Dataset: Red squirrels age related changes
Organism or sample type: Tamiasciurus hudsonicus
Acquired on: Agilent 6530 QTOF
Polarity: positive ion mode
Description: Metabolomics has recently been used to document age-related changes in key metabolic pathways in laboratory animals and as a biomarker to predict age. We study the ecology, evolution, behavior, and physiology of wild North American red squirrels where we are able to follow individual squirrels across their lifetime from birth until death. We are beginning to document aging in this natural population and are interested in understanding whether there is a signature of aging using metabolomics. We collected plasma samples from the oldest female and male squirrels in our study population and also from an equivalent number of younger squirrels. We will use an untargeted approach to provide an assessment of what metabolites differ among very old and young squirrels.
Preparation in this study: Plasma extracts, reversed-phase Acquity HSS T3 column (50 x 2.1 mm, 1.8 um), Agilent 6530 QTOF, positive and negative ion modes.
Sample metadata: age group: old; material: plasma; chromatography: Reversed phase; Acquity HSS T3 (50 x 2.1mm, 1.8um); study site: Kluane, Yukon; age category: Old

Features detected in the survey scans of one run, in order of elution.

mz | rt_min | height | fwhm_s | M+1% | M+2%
225.149 | 18.27 | 4.6e3 | 5 | - | -
343.225 | 18.28 | 5.0e3 | 6 | 28 | 23
359.219 | 18.30 | 6.1e3 | 6 | - | -
341.120 | 18.30 | 5.3e3 | 4 | 29 | -
363.101 | 18.30 | 4.3e3 | 4 | 29 | -
319.226 | 18.30 | 4.0e3 | 7 | 28 | -
195.105 | 18.30 | 3.6e3 | 9 | - | -
357.205 | 18.32 | 1.6e4 | 6 | 24 | -
289.210 | 18.32 | 4.4e3 | 3 | - | -
289.142 | 18.32 | 1.7e4 | 5 | 17 | -
267.162 | 18.32 | 4.4e3 | 4 | 22 | -
235.134 | 18.33 | 1.2e4 | 5 | 17 | -
149.060 | 18.33 | 7.3e3 | 5 | 15 | -
111.117 | 18.34 | 5.6e3 | 5 | 10 | -
199.169 | 18.34 | 5.0e3 | 5 | - | -
315.125 | 18.34 | 3.3e3 | 6 | - | -
418.263 | 18.37 | 8.2e3 | 5 | 30 | 10
207.137 | 18.37 | 3.8e3 | 5 | - | -
497.349 | 18.38 | 4.1e3 | 4 | - | -
519.328 | 18.38 | 3.6e3 | 5 | 35 | -
113.964 | 18.39 | 4.0e3 | 301 | - | -
349.201 | 18.40 | 7.6e3 | 6 | 23 | -
126.978 | 18.41 | 9.2e3 | 263 | - | -
382.295 | 18.41 | 4.2e3 | 5 | 31 | -
183.138 | 18.43 | 9.2e3 | 5 | 16 | -
341.210 | 18.45 | 5.5e3 | 5 | 23 | -
651.145 | 18.45 | 5.5e3 | 5 | 51 | 50
309.205 | 18.46 | 7.6e3 | 6 | 17 | -
283.203 | 18.46 | 7.2e3 | 5 | - | -
614.183 | 18.46 | 6.5e3 | 6 | 42 | -
674.136 | 18.47 | 7.4e3 | 6 | 49 | 47
684.165 | 18.47 | 6.0e3 | 5 | 43 | 15
379.214 | 18.48 | 4.3e3 | 3 | - | -
347.218 | 18.48 | 3.4e3 | 6 | - | -
263.163 | 18.49 | 4.1e3 | 9 | - | -
333.205 | 18.49 | 3.2e3 | 9 | - | -
461.253 | 18.51 | 3.9e3 | 4 | - | -
633.259 | 18.51 | 3.8e3 | 4 | - | -
273.113 | 18.52 | 4.2e3 | 4 | - | -
560.264 | 18.52 | 1.0e4 | 8 | 35 | 17
237.150 | 18.53 | 1.3e4 | 3 | - | -
533.325 | 18.53 | 1.1e4 | 8 | 32 | -
569.214 | 18.53 | 6.6e3 | 9 | - | -
477.299 | 18.53 | 5.1e3 | 5 | 35 | -
572.227 | 18.53 | 3.6e3 | 10 | - | -
462.268 | 18.54 | 2.0e4 | 9 | 32 | -
277.145 | 18.54 | 1.5e4 | 4 | 16 | -
516.299 | 18.54 | 1.3e4 | 9 | 36 | 13
570.219 | 18.54 | 9.1e3 | 9 | 38 | -
469.188 | 18.54 | 3.4e3 | 5 | 37 | -
335.223 | 18.56 | 2.1e4 | 6 | 23 | -
331.228 | 18.56 | 8.0e3 | 5 | 32 | -
285.104 | 18.56 | 7.8e3 | 6 | 16 | -
271.206 | 18.56 | 5.2e3 | 6 | - | -
254.084 | 18.56 | 5.0e3 | 5 | - | -
352.246 | 18.56 | 3.4e3 | 5 | - | -
317.212 | 18.57 | 1.3e4 | 6 | 27 | -
691.418 | 18.57 | 9.3e3 | 4 | 49 | 17
371.221 | 18.57 | 9.0e3 | 5 | 24 | -
201.164 | 18.57 | 6.7e3 | 5 | 21 | -
585.232 | 18.57 | 3.5e3 | 4 | - | -
295.110 | 18.57 | 5.1e3 | 4 | 17 | -
771.409 | 18.58 | 1.3e4 | 4 | 54 | 19
461.217 | 18.58 | 6.6e3 | 3 | - | -
990.454 | 18.58 | 3.8e3 | 5 | 62 | 34
238.090 | 18.59 | 1.9e4 | 4 | - | -
313.093 | 18.59 | 1.7e4 | 5 | 23 | 13
404.301 | 18.59 | 9.8e3 | 6 | 31 | -
521.172 | 18.59 | 5.9e3 | 5 | 33 | -
238.588 | 18.59 | 5.4e3 | 6 | - | -
261.185 | 18.60 | 1.5e4 | 6 | 21 | -
419.215 | 18.60 | 8.9e3 | 4 | 29 | -
435.286 | 18.60 | 8.2e3 | 8 | 32 | -
851.399 | 18.60 | 7.3e3 | 4 | 56 | 21
401.197 | 18.60 | 7.0e3 | 6 | 27 | -
475.169 | 18.60 | 6.8e3 | 6 | 26 | -
716.420 | 18.60 | 6.5e3 | 3 | 45 | 20
491.137 | 18.60 | 6.3e3 | 6 | 26 | -
253.180 | 18.60 | 3.9e3 | 5 | - | -
227.086 | 18.60 | 3.4e3 | 5 | 27 | -
119.086 | 18.61 | 3.6e3 | 5 | - | -
227.083 | 18.61 | 3.2e3 | 4 | 29 | -
418.263 | 18.62 | 1.0e4 | 5 | - | -
446.255 | 18.62 | 4.5e3 | 6 | - | -
213.185 | 18.62 | 3.6e3 | 6 | - | -
301.216 | 18.65 | 3.5e3 | 9 | - | -
337.235 | 18.67 | 7.8e3 | 7 | 23 | 11
456.330 | 18.68 | 3.3e3 | 5 | 34 | -
199.169 | 18.69 | 4.8e3 | 5 | - | -
239.164 | 18.69 | 3.7e3 | 6 | - | -
294.205 | 18.70 | 5.3e3 | 5 | - | -
272.222 | 18.70 | 4.7e3 | 5 | - | -
295.224 | 18.70 | 3.6e3 | 8 | - | -
359.219 | 18.71 | 4.0e3 | 9 | 28 | -
353.231 | 18.73 | 5.0e3 | 30 | - | -
303.231 | 18.73 | 3.2e3 | 4 | - | -
343.225 | 18.73 | 1.1e4 | 6 | 24 | -
295.210 | 18.76 | 4.5e3 | 5 | - | -
357.194 | 18.77 | 6.6e3 | 3 | 22 | -
99.970 | 18.77 | 3.2e3 | 178 | - | -
